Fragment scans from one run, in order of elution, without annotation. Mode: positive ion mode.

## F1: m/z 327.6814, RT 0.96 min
110.071 <1000> 84.079 <850> 227.114 <503> 129.102 <291> 86.095 <170> 136.073 <142> 127.087 <112> 213.125 <112> 209.100 <109> 155.079 <102> 223.106 <98> 175.117 <93> 319.169 <91> 147.074 <89> 156.077 <83> 181.104 <81> 86.058 <76> 298.136 <75>

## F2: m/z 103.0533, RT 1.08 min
77.038 <1000> 95.047 <284> 103.054 <282> 76.029 <67> 78.041 <51>

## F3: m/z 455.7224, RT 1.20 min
244.129 <1000> 400.198 <506> 129.103 <488> 185.166 <427> 155.081 <368> 159.074 <360> 147.077 <351> 267.077 <336> 84.083 <310> 228.132 <301> 249.129 <298> 86.095 <295> 300.163 <292> 257.127 <287> 258.144 <284> 301.148 <266> 316.182 <257> 115.085 <254>

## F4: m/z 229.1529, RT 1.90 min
86.095 <1000> 116.069 <918> 229.153 <132> 84.045 <105> 183.105 <80> 170.062 <77> 141.098 <71> 181.958 <63> 157.014 <56> 184.157 <55> 183.092 <53> 117.082 <51> 131.021 <50> 186.093 <49> 84.960 <45> 155.113 <44> 155.177 <44> 84.081 <42>

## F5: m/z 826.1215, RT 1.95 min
622.030 <1000> 188.070 <380> 205.097 <147> 623.029 <121>

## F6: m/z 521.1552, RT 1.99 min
146.026 <1000> 217.065 <231> 259.092 <221> 245.055 <211> 230.138 <186> 188.072 <156> 84.046 <136> 244.125 <123> 215.135 <98> 110.070 <94> 263.177 <92> 196.133 <85> 311.196 <83> 86.095 <82> 102.058 <81> 197.129 <75> 130.050 <74> 414.193 <65>

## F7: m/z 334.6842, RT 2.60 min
201.122 <1000> 86.096 <498> 229.154 <489> 212.102 <482> 167.082 <314> 156.101 <240> 184.107 <206> 141.101 <173> 195.076 <156> 120.080 <132> 309.145 <113> 143.117 <108> 125.069 <101> 202.124 <73> 264.134 <66> 239.138 <63> 183.148 <62> 326.172 <60>

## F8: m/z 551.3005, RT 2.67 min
326.207 <1000> 229.154 <507> 200.139 <473> 327.209 <189> 437.739 <167> 228.134 <167> 183.112 <130> 86.096 <120> 438.238 <105> 141.101 <90> 155.117 <68> 325.187 <67> 389.209 <66> 201.141 <52> 129.105 <51> 136.077 <51> 110.069 <49> 215.137 <41>

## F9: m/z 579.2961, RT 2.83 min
229.154 <1000> 302.170 <251> 86.095 <161> 212.103 <153> 120.082 <139> 534.221 <129> 183.148 <125> 309.142 <118> 116.068 <114> 256.126 <90> 226.118 <76> 136.074 <73> 320.161 <69> 184.109 <68> 141.104 <64> 211.146 <58> 235.112 <58> 437.165 <57>

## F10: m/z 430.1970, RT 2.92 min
380.664 <1000> 430.195 <406> 381.164 <346> 310.158 <342> 316.141 <201> 381.663 <135> 270.133 <113> 310.666 <92> 424.194 <84> 86.094 <83> 365.676 <69> 199.177 <64> 152.144 <53> 287.152 <53> 330.135 <53> 371.653 <52> 398.189 <49> 423.186 <49>

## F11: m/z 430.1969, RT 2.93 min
380.662 <1000> 381.160 <365> 310.159 <323> 430.198 <297> 383.193 <115> 330.138 <111> 86.095 <103> 310.662 <93> 407.199 <91> 423.188 <82> 381.667 <80> 98.059 <79> 199.182 <78> 316.140 <77> 421.191 <76> 296.164 <75> 116.073 <71> 159.086 <62>

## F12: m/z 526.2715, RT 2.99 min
229.155 <1000> 155.081 <238> 361.176 <187> 343.166 <172> 399.199 <162> 245.130 <159> 230.156 <132> 341.151 <124> 313.154 <122> 371.157 <100> 120.080 <97> 302.150 <96> 216.122 <90> 217.134 <87> 389.171 <85> 136.072 <71> 286.176 <71> 171.148 <70>

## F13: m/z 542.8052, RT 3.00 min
360.190 <1000> 263.138 <584> 197.129 <425> 296.194 <407> 229.152 <366> 212.099 <331> 230.113 <262> 136.073 <260> 452.686 <243> 464.215 <239> 86.094 <234> 428.678 <230> 173.127 <220> 264.141 <218> 397.239 <218> 213.162 <196> 215.135 <192> 461.686 <192>

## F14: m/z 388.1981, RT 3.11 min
368.670 <1000> 171.148 <604> 120.080 <320> 318.110 <266> 297.145 <264> 384.667 <249> 361.662 <243> 197.128 <234> 347.168 <218> 359.669 <213> 345.669 <210> 337.154 <205> 347.103 <200> 369.165 <191> 86.095 <183> 177.103 <175> 385.168 <164> 366.098 <161>

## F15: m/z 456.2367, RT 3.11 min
136.075 <1000> 235.141 <228> 405.206 <79> 383.241 <74> 120.078 <67> 245.125 <63> 137.079 <60> 217.136 <59> 292.125 <58> 86.096 <57> 229.154 <50> 440.191 <50> 211.150 <44> 169.098 <41> 214.045 <40>

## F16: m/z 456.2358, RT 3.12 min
136.074 <1000> 235.143 <584> 236.147 <218> 405.210 <131> 439.195 <118> 120.080 <111> 406.213 <102> 137.079 <77> 292.127 <55> 326.168 <55> 141.103 <53> 199.107 <53> 245.134 <49> 383.222 <46> 217.136 <44> 237.144 <44> 229.153 <43> 213.089 <42>

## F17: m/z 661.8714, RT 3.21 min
245.113 <1000> 583.324 <354> 86.095 <345> 246.114 <160> 496.306 <154> 397.241 <150> 455.266 <126> 427.270 <115> 298.182 <101> 456.257 <93> 199.109 <89> 555.338 <89> 468.222 <88> 229.154 <85> 394.255 <85> 171.112 <78> 418.719 <74> 136.072 <68>

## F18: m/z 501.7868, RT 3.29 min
229.152 <1000> 185.165 <395> 245.128 <298> 213.158 <245> 86.095 <224> 217.131 <216> 383.222 <186> 136.073 <127> 384.227 <126> 272.158 <125> 127.090 <119> 183.149 <112> 225.125 <111> 261.164 <91> 155.080 <86> 286.166 <86> 128.087 <84> 261.120 <84>

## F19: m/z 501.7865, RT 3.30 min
229.154 <1000> 185.165 <986> 383.233 <787> 136.074 <770> 286.177 <512> 217.133 <473> 213.159 <336> 155.083 <334> 399.197 <317> 230.159 <247> 408.190 <239> 245.125 <229> 218.137 <193> 376.220 <185> 86.095 <161> 233.130 <158> 302.148 <154> 371.213 <149>

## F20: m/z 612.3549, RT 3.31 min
199.144 <1000> 344.182 <662> 583.328 <368> 245.122 <366> 227.103 <360> 455.266 <339> 486.268 <189> 345.188 <152> 584.325 <142> 84.042 <139> 86.095 <137> 199.108 <136> 298.214 <136> 169.131 <132> 342.183 <131> 120.078 <113> 209.088 <113> 567.250 <113>

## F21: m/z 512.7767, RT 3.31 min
185.164 <1000> 136.072 <382> 245.111 <300> 405.209 <300> 229.147 <268> 86.094 <224> 474.904 <179> 263.173 <171> 196.144 <163> 409.784 <153> 187.069 <142> 119.052 <134> 141.101 <132> 319.079 <129> 101.068 <126> 120.081 <126> 344.309 <126> 171.152 <124>

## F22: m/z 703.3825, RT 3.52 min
200.139 <1000> 86.095 <472> 644.009 <391> 197.127 <339> 245.111 <322> 228.131 <245> 418.243 <212> 464.221 <200> 325.184 <170> 657.861 <170> 337.221 <159> 505.779 <155> 120.077 <150> 296.192 <150> 547.718 <133> 231.147 <129> 425.704 <129> 311.163 <127>

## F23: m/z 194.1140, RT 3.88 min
135.042 <1000> 107.049 <728> 194.116 <155> 136.048 <140> 91.053 <71> 92.902 <71> 79.054 <66> 149.111 <64> 100.019 <62> 136.917 <60> 137.066 <50>

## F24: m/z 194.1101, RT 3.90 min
135.043 <1000> 107.048 <538> 105.070 <106> 77.037 <73> 154.965 <68> 136.937 <62> 79.053 <60> 83.928 <60> 154.071 <57> 179.967 <57> 108.047 <55> 165.007 <54> 136.042 <52> 98.059 <44> 125.963 <43>

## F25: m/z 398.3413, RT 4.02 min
398.342 <1000> 98.095 <237> 194.937 <140> 396.320 <138> 115.957 <134> 269.937 <111> 289.152 <104> 177.970 <88> 247.139 <86> 218.891 <81> 131.003 <79> 234.930 <77> 320.858 <75> 280.897 <73> 125.996 <72> 152.053 <68> 188.919 <66> 217.032 <66>

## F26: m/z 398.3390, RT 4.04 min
398.341 <1000> 297.906 <118> 194.935 <111> 208.924 <108> 276.012 <96> 274.071 <91> 115.041 <90> 141.993 <78> 288.985 <73> 117.076 <71> 306.903 <70> 222.987 <68> 359.064 <68> 275.124 <66> 331.937 <66> 313.850 <65> 373.968 <65> 327.934 <63>

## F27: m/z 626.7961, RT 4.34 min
623.032 <1000> 624.032 <707> 478.981 <214> 220.937 <194> 559.025 <163> 478.001 <156> 305.120 <134> 262.929 <115> 302.890 <110> 344.848 <110> 276.825 <108> 419.055 <104> 86.095 <101> 212.914 <101> 488.860 <101> 542.012 <99> 227.978 <97> 289.942 <97>

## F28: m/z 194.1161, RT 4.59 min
135.043 <1000> 107.048 <399> 136.049 <110> 160.979 <64> 81.960 <63> 123.020 <60> 148.984 <57> 180.006 <57> 84.960 <55> 159.032 <55> 117.995 <53> 100.022 <50> 168.968 <50> 137.957 <46> 135.087 <45> 98.059 <44> 160.928 <44> 168.918 <43>

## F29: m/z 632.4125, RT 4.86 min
355.263 <1000> 356.267 <279> 465.254 <254> 373.273 <215> 447.243 <172> 431.279 <118> 466.253 <84> 483.263 <70> 374.278 <54> 337.249 <43> 357.270 <42>

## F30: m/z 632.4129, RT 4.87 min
355.263 <1000> 465.254 <268> 356.266 <240> 373.273 <166> 447.241 <150> 431.276 <149> 466.256 <87> 448.246 <57> 483.263 <52> 374.276 <51> 337.252 <45>

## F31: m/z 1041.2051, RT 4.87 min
632.412 <1000> 373.274 <760> 855.532 <660> 632.914 <621> 355.263 <330> 856.532 <307> 633.415 <275> 817.585 <195> 623.407 <188> 374.278 <188> 623.908 <150> 818.588 <104> 356.266 <96> 633.917 <92> 857.537 <87> 799.574 <82> 614.403 <76> 391.285 <69>

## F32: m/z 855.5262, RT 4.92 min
855.534 <1000> 465.254 <835> 447.242 <432> 453.254 <252> 483.262 <194> 448.253 <156> 431.285 <141> 355.261 <132> 466.263 <92> 467.281 <52> 547.613 <48> 235.100 <46> 227.170 <44> 449.290 <43> 511.242 <43> 210.154 <42> 435.250 <42> 455.273 <42>

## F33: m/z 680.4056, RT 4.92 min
355.265 <1000> 373.271 <549> 356.267 <346> 357.267 <212> 374.282 <192> 465.250 <163> 428.266 <136> 632.419 <124> 431.279 <115> 632.911 <109> 209.132 <96> 338.254 <89> 447.274 <81> 635.164 <80> 447.239 <75> 614.406 <75> 623.406 <70> 651.872 <69>

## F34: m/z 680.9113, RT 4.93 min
355.262 <1000> 373.274 <365> 356.265 <333> 465.254 <241> 623.419 <127> 447.248 <114> 466.258 <112> 374.274 <109> 651.892 <92> 437.291 <81> 419.271 <78> 401.252 <72> 577.223 <69> 419.768 <68> 624.430 <67> 465.067 <66> 410.140 <61> 623.380 <61>

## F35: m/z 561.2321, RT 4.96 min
515.232 <1000> 465.252 <607> 155.079 <309> 355.266 <227> 469.214 <175> 453.258 <146> 487.239 <134> 530.220 <129> 433.193 <127> 149.131 <120> 120.078 <110> 242.942 <105> 241.205 <103> 139.131 <100> 458.219 <100> 516.233 <100> 456.733 <98> 459.204 <96>

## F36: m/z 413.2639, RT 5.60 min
119.085 <1000> 413.262 <546> 188.918 <180> 135.080 <167> 104.060 <141> 295.188 <134> 249.187 <126> 330.174 <124> 131.956 <112> 209.035 <109> 226.905 <109> 206.932 <99> 163.112 <95> 91.052 <92> 168.951 <92> 293.095 <90> 294.030 <87> 134.998 <85>

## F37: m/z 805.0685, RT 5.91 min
415.282 <1000> 416.285 <216> 433.292 <171> 434.297 <40>

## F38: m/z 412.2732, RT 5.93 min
357.277 <1000> 358.281 <283> 395.227 <160> 339.267 <120> 321.259 <70> 109.100 <67> 81.068 <65> 229.193 <57> 201.163 <56> 135.117 <55> 181.123 <54> 261.181 <50> 95.084 <49> 149.130 <47> 163.147 <47> 396.222 <46> 177.164 <44> 215.178 <44>

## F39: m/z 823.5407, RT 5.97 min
823.539 <1000> 431.254 <267> 627.398 <251> 437.261 <130> 415.283 <107> 467.267 <98> 628.393 <85> 627.891 <62> 618.887 <58> 432.261 <52> 619.913 <51> 627.932 <51> 609.883 <44> 629.396 <39> 631.385 <37> 435.246 <37> 626.881 <36> 628.894 <36>

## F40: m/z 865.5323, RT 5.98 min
473.245 <1000> 437.263 <590> 474.244 <318> 475.235 <269> 80.945 <264> 823.536 <164> 476.245 <113> 438.256 <83> 824.554 <75> 567.356 <71> 272.123 <63> 183.150 <62> 830.538 <62> 574.223 <58> 656.367 <57> 397.238 <53> 785.850 <52> 216.921 <50>

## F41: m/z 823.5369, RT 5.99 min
823.538 <1000> 437.264 <465> 431.251 <390> 467.271 <337> 449.253 <325> 432.244 <141> 469.271 <132> 416.290 <110> 432.278 <109> 415.290 <80> 485.273 <75> 549.247 <68> 767.360 <65> 413.183 <64> 743.912 <61> 468.271 <56> 453.249 <55> 431.745 <54>

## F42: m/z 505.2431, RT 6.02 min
437.261 <1000> 434.291 <176> 449.251 <165> 431.236 <138> 191.014 <135> 408.925 <133> 420.952 <133> 395.222 <127> 431.268 <119> 226.954 <117> 252.930 <111> 469.273 <108> 379.240 <100> 173.056 <95> 378.951 <92> 438.272 <89> 379.055 <87> 396.138 <87>

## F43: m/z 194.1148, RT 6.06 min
135.044 <1000> 107.048 <214> 134.943 <145> 123.041 <99> 98.059 <92> 135.115 <90> 77.036 <85> 100.026 <85> 151.031 <85> 97.990 <80> 111.080 <64> 143.086 <60> 121.102 <46>

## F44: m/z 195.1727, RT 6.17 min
135.042 <1000> 107.048 <246> 108.053 <174> 118.921 <92> 167.100 <90> 79.053 <84> 165.049 <79> 110.077 <70> 84.045 <68> 137.050 <68> 134.940 <66> 98.973 <47> 169.131 <43>

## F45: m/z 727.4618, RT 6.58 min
727.464 <1000> 226.949 <113> 242.856 <113> 184.894 <97> 260.121 <97> 140.957 <89> 336.921 <89> 388.847 <89> 405.838 <89> 320.863 <87> 238.937 <85> 479.217 <83> 107.966 <81> 252.874 <81> 232.913 <79> 322.870 <75> 509.367 <73> 346.890 <67>

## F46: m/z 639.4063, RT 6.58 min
639.404 <1000> 226.957 <174> 252.876 <138> 586.283 <127> 298.249 <121> 636.808 <118> 302.137 <116> 310.998 <107> 165.080 <94> 290.040 <94> 301.141 <94> 360.333 <94> 399.287 <94> 193.124 <91> 307.873 <91> 405.230 <91> 553.301 <91> 119.011 <88>

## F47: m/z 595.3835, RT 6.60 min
595.380 <1000> 184.886 <156> 312.321 <116> 391.229 <85> 153.142 <83> 409.112 <83> 367.255 <79> 346.780 <71> 368.948 <71> 287.116 <68> 384.789 <64> 325.157 <61> 352.877 <61> 311.292 <58> 190.917 <56> 243.120 <56> 205.111 <55> 325.893 <55>

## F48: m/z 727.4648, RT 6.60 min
727.463 <1000> 320.863 <218> 226.950 <155> 252.877 <123> 506.917 <121> 135.078 <97> 322.998 <97> 540.337 <97> 587.995 <94> 158.957 <87> 686.109 <87> 320.898 <82> 405.835 <82> 692.839 <80> 357.272 <77> 140.069 <75> 181.119 <75> 320.027 <75>

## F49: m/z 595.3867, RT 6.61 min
595.378 <1000> 184.889 <333> 252.876 <105> 242.846 <84> 347.168 <70> 341.797 <64> 252.977 <63> 254.984 <63> 358.147 <63> 315.185 <60> 357.160 <60> 277.099 <58> 128.951 <55> 312.328 <54> 311.288 <53> 201.015 <51> 200.945 <50> 240.258 <48>

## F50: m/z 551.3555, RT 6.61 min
551.352 <1000> 298.344 <133> 345.222 <121> 185.092 <115> 535.431 <109> 548.384 <105> 170.094 <103> 247.160 <93> 95.087 <89> 507.231 <83> 209.043 <79> 233.135 <73> 346.785 <73> 475.259 <73> 389.876 <71> 180.913 <69> 285.110 <69> 171.060 <59>

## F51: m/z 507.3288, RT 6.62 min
130.039 <1000> 200.110 <830> 187.111 <811> 184.886 <792> 378.919 <604> 243.839 <566> 346.788 <566> 257.164 <472> 379.231 <434> 439.210 <434>

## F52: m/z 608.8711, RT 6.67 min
200.952 <1000> 606.429 <198> 605.395 <123> 184.892 <105> 283.254 <102> 605.442 <77> 307.178 <76> 226.950 <73> 336.932 <68> 210.157 <66> 90.966 <60> 227.955 <60> 135.046 <52> 337.930 <52> 272.997 <50> 333.236 <49> 135.004 <47> 158.960 <47>

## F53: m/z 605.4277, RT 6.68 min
200.951 <1000> 605.425 <568> 128.952 <182> 268.936 <99> 559.177 <99> 242.948 <94> 535.275 <82> 578.854 <75> 323.144 <70> 336.925 <70> 306.997 <67> 321.126 <67> 415.777 <66> 282.981 <64> 90.974 <62> 342.812 <62> 396.167 <59> 345.795 <58>

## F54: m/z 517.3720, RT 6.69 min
517.371 <1000> 336.137 <115> 311.261 <101> 226.948 <94> 245.073 <90> 382.209 <80> 515.323 <76> 163.903 <75> 292.868 <71> 350.266 <71> 139.074 <67> 198.188 <65> 120.987 <63> 317.204 <63> 487.276 <61> 253.876 <59> 252.965 <57> 149.134 <55>

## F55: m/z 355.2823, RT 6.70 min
355.280 <1000> 133.102 <126> 121.099 <111> 135.118 <109> 121.047 <107> 133.068 <107> 97.047 <90> 124.084 <90> 163.157 <90> 339.273 <86> 156.094 <79> 217.163 <77> 160.907 <75> 119.048 <73> 90.977 <71> 117.033 <71> 149.064 <69> 196.154 <69>

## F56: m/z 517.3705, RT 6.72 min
517.372 <1000> 255.240 <132> 151.144 <106> 455.223 <101> 225.046 <99> 210.187 <96> 252.859 <89> 515.366 <82> 244.161 <79> 457.271 <77> 473.239 <77> 247.101 <75> 279.260 <75> 333.164 <72> 175.030 <67> 128.955 <60> 502.336 <55>

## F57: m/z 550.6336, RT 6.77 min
550.629 <1000> 128.950 <155> 307.213 <135> 345.206 <106> 420.197 <103> 545.329 <101> 309.180 <93> 90.972 <91> 85.102 <86> 272.166 <84> 87.042 <81> 439.273 <79> 298.343 <74> 483.317 <71> 548.480 <71> 204.934 <69> 437.268 <69> 184.887 <64>

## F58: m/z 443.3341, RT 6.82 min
443.332 <1000> 440.317 <132> 216.177 <126> 148.856 <105> 159.121 <90> 242.834 <73> 264.866 <70> 386.779 <70> 402.197 <68> 128.953 <66> 167.053 <66> 149.130 <64> 198.954 <64> 184.891 <62> 377.236 <62> 376.320 <58> 269.134 <56>

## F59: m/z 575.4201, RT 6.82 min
200.950 <1000> 184.889 <914> 573.492 <670> 183.148 <585> 461.134 <585> 440.276 <512> 202.107 <500> 532.254 <475> 175.033 <451> 182.891 <451> 233.045 <439> 222.071 <427> 247.091 <402> 372.162 <402> 346.801 <390> 185.881 <378> 82.943 <366> 252.864 <366>

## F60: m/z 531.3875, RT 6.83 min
531.382 <1000> 90.976 <439> 284.822 <205> 346.786 <112> 85.100 <106> 529.255 <105> 184.888 <99> 258.017 <89> 226.948 <84> 128.957 <78> 397.288 <74> 513.252 <74> 190.969 <72> 282.821 <70> 119.082 <68> 163.069 <67> 352.799 <67> 491.171 <67>

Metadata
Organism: Cutibacterium acnes
Mass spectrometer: maXis
Extract: methanol
Material: bacterial culture
Strain: Propionibacterium acnes HL082PA2
Time: 72 h anaerobic incubation
Method: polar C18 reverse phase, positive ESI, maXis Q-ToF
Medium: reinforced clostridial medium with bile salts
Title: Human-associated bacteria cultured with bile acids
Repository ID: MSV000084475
